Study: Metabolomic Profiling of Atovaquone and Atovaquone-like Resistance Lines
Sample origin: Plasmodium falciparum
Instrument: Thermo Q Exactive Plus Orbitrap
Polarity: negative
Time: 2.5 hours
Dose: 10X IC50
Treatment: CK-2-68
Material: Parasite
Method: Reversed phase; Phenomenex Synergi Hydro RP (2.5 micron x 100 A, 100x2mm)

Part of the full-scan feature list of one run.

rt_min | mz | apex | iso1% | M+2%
3.63 | 146.065 | 5.4e5 | - | -
3.63 | 229.048 | 1.2e5 | - | -
3.64 | 168.028 | 2.6e5 | - | -
3.64 | 146.016 | 1.8e5 | - | -
3.64 | 376.136 | 1.2e5 | - | -
3.65 | 185.093 | 3.6e5 | 9 | -
3.65 | 146.069 | 2.9e5 | - | -
3.66 | 230.080 | 3.8e5 | - | -
3.67 | 429.047 | 2.0e5 | 12 | -
3.68 | 481.155 | 5.1e5 | 21 | -
3.68 | 459.173 | 2.3e5 | 20 | -
3.68 | 561.136 | 2.0e5 | - | -
3.69 | 327.060 | 1.3e5 | - | -
3.69 | 567.153 | 1.2e5 | 28 | -
3.72 | 329.008 | 3.8e5 | - | -
3.72 | 420.100 | 1.2e5 | - | -
3.72 | 258.978 | 1.1e5 | - | -
3.75 | 146.064 | 1.5e5 | - | -
3.76 | 327.051 | 1.0e5 | 15 | -
3.77 | 311.086 | 4.3e5 | 10 | -
3.77 | 551.208 | 1.1e5 | 22 | -
3.78 | 168.028 | 6.2e5 | 6 | -
3.78 | 244.014 | 4.7e5 | 8 | -
3.78 | 88.048 | 4.2e5 | - | -
3.78 | 404.155 | 2.9e5 | 17 | -
3.78 | 114.934 | 2.2e5 | - | -
3.78 | 285.964 | 1.1e5 | 14 | -
3.82 | 373.209 | 1.8e5 | 22 | -
3.83 | 289.115 | 2.9e5 | - | -
3.84 | 274.104 | 2.0e5 | 10 | -
3.85 | 326.017 | 1.4e5 | - | -
3.88 | 296.136 | 2.2e5 | 14 | -
3.89 | 250.031 | 3.4e5 | - | -
3.89 | 237.091 | 2.0e5 | 10 | -
3.89 | 217.083 | 1.5e5 | - | -
3.89 | 191.073 | 1.1e5 | - | -
3.95 | 141.092 | 2.9e5 | - | -
3.99 | 219.077 | 2.9e5 | - | -
4.04 | 242.080 | 9.5e4 | - | -
4.05 | 96.970 | 6.9e5 | - | -
4.05 | 142.020 | 4.6e5 | 2 | -
4.05 | 127.001 | 2.4e5 | - | -
4.05 | 130.087 | 2.3e5 | - | -
4.05 | 178.973 | 2.1e5 | - | -
4.05 | 156.991 | 2.0e5 | - | -
4.05 | 134.047 | 1.7e5 | 7 | 7
4.06 | 169.048 | 2.3e5 | - | -
4.13 | 223.020 | 5.8e5 | - | -
4.13 | 299.006 | 5.4e5 | 8 | -
4.13 | 232.975 | 4.6e5 | 3 | 81
4.13 | 140.012 | 1.5e5 | - | -
4.13 | 305.023 | 1.4e5 | - | -
4.13 | 203.973 | 1.3e5 | - | -
4.13 | 236.971 | 1.3e5 | - | -
4.13 | 201.025 | 1.1e5 | 14 | -
4.13 | 198.932 | 1.1e5 | - | -
4.13 | 381.009 | 9.5e4 | - | -
4.15 | 202.987 | 1.6e5 | 6 | -
4.21 | 250.093 | 1.7e5 | 9 | -
4.25 | 276.084 | 1.9e5 | 10 | -
4.25 | 431.178 | 1.5e5 | - | -
4.26 | 312.001 | 1.4e5 | 12 | -
4.28 | 229.998 | 5.5e5 | 6 | -
4.28 | 236.015 | 3.8e5 | 7 | -
4.28 | 219.044 | 2.3e5 | - | -
4.28 | 301.065 | 1.7e5 | - | -
4.28 | 215.037 | 1.1e5 | 20 | -
4.29 | 132.014 | 1.3e5 | - | -
4.31 | 324.997 | 1.3e5 | - | -
4.31 | 314.042 | 1.1e5 | - | -
4.34 | 271.948 | 2.6e5 | - | -
4.34 | 132.045 | 2.0e5 | - | -
4.36 | 119.017 | 1.7e5 | - | -
4.36 | 322.990 | 1.4e5 | - | -
4.36 | 92.047 | 1.4e5 | - | -
4.36 | 472.998 | 9.6e4 | - | -
4.37 | 436.052 | 2.9e5 | 14 | -
4.37 | 309.032 | 2.9e5 | - | -
4.37 | 136.037 | 2.6e5 | - | -
4.37 | 230.007 | 2.2e5 | - | -
4.37 | 133.027 | 1.7e5 | - | -
4.37 | 441.063 | 1.3e5 | - | -
4.37 | 303.024 | 1.1e5 | - | -
4.37 | 458.034 | 1.0e5 | 19 | -
4.38 | 317.979 | 4.4e5 | 9 | -
4.38 | 231.955 | 4.0e5 | 6 | 3
4.38 | 265.068 | 3.6e5 | 12 | -
4.38 | 143.976 | 2.0e5 | - | -
4.38 | 251.989 | 1.9e5 | - | -
4.38 | 270.078 | 1.5e5 | - | -
4.38 | 447.080 | 1.3e5 | 12 | -
4.39 | 442.069 | 3.0e5 | 14 | -
4.39 | 92.047 | 1.3e5 | - | -
4.41 | 114.020 | 6.7e5 | - | -
4.41 | 132.046 | 1.8e5 | - | -
4.42 | 160.935 | 4.0e5 | - | -
4.42 | 363.036 | 1.3e5 | - | -
4.43 | 132.014 | 1.9e5 | - | -
4.43 | 303.015 | 1.3e5 | - | -
4.47 | 132.015 | 1.1e5 | - | -
